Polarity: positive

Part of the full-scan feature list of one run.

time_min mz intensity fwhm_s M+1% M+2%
17.71 659.614 4.1e1 10 - -
17.71 711.650 2.3e1 4 - -
17.72 526.532 4.3e1 9 - -
17.72 613.542 3.6e1 8 - -
17.72 571.493 2.8e1 6 - -
17.72 555.563 2.5e1 11 - -
17.72 470.467 1.6e1 9 - -
17.72 136.027 1.4e1 5 - -
17.72 534.501 4.1e1 6 - -
17.72 510.499 3.8e1 9 - -
17.72 560.522 3.6e1 3 - -
17.72 273.168 2.3e1 5 - -
17.72 173.084 1.2e1 3 - -
17.72 537.906 1.1e1 3 - -
17.73 647.611 4.9e1 6 - -
17.73 575.530 4.7e1 8 - -
17.73 265.968 3.5e1 6 - -
17.73 532.486 3.2e1 9 - -
17.73 653.578 2.7e1 4 - -
17.73 694.507 2.6e1 6 - -
17.73 506.462 2.3e1 4 - -
17.73 501.415 1.8e1 5 - -
17.73 555.457 1.8e1 5 - -
17.74 549.513 5.0e1 9 - -
17.74 591.551 4.9e1 4 - -
17.74 567.565 4.4e1 9 - -
17.74 509.487 2.7e1 7 - -
17.74 406.338 2.3e1 3 - -
17.74 261.130 1.6e1 4 - -
17.74 341.272 1.5e1 4 - -
17.75 649.637 4.6e1 4 - -
17.75 535.495 3.9e1 6 - -
17.75 537.507 3.3e1 4 - -
17.75 545.477 3.3e1 5 - -
17.75 525.517 2.7e1 6 - -
17.75 709.653 1.9e1 3 - -
17.75 410.357 1.3e1 5 - -
17.75 322.303 1.2e1 4 - -
17.76 577.539 5.0e1 5 - -
17.76 690.687 4.9e1 6 - -
17.76 629.569 4.8e1 17 - -
17.76 536.523 4.8e1 3 - -
17.76 522.495 4.8e1 4 - -
17.76 637.645 4.8e1 7 - -
17.76 524.515 4.7e1 9 - -
17.76 698.656 4.4e1 6 - -
17.76 413.268 3.0e1 6 - -
17.76 401.287 2.9e1 4 - -
17.76 494.467 2.3e1 7 - -
17.76 492.455 2.0e1 5 - -
17.76 407.334 1.1e1 4 - -
17.77 600.535 3.9e1 4 - -
17.77 559.495 3.5e1 12 - -
17.77 357.270 2.8e1 3 - -
17.77 505.450 2.7e1 5 - -
17.77 584.507 2.5e1 4 - -
17.77 497.486 2.1e1 3 - -
17.77 149.937 1.4e1 4 - -
17.77 490.437 1.1e1 7 - -
17.78 563.534 4.7e1 4 - -
17.78 586.530 4.0e1 7 - -
17.78 510.507 3.1e1 5 - -
17.78 518.462 2.1e1 3 - -
17.78 530.460 1.9e1 3 - -
17.78 615.560 3.8e1 3 - -
17.78 443.328 2.1e1 4 - -
17.79 639.673 2.7e1 6 - -
17.80 713.671 2.2e1 6 - -
17.82 107.963 4.5e1 3 - -
17.83 178.997 3.2e1 4 - -
17.83 359.806 2.4e1 5 - -
17.83 137.967 4.7e1 4 - -
17.84 187.962 3.4e1 4 - -
17.84 354.832 3.4e1 2 - -
17.84 153.992 2.6e1 4 - -
17.85 446.724 2.2e1 4 - -
17.86 425.763 4.5e1 5 - -
17.86 217.866 2.1e1 7 - -
17.87 314.818 2.4e1 3 - -
17.87 139.470 1.2e1 4 - -
17.88 214.895 2.4e1 5 - -
17.88 139.928 1.7e1 3 - -
17.88 394.761 1.3e1 4 - -
17.88 353.838 4.9e1 5 - -
17.88 469.693 1.2e1 3 - -
17.89 293.861 4.3e1 4 - -
17.89 133.935 3.7e1 4 - -
17.89 362.789 1.9e1 4 - -
17.90 133.931 3.5e1 5 - -
17.90 126.970 3.3e1 6 - -
17.90 175.956 1.2e1 4 - -
17.91 358.817 3.1e1 5 - -
17.91 149.995 1.1e1 4 - -
17.91 454.779 1.0e1 3 - -
17.92 420.784 2.9e1 5 - -
17.92 176.974 1.6e1 6 - -
17.93 110.521 3.7e1 13 - -
17.93 421.794 2.1e1 7 - -
17.93 122.968 1.1e1 12 - -
17.94 117.940 2.7e1 6 - -
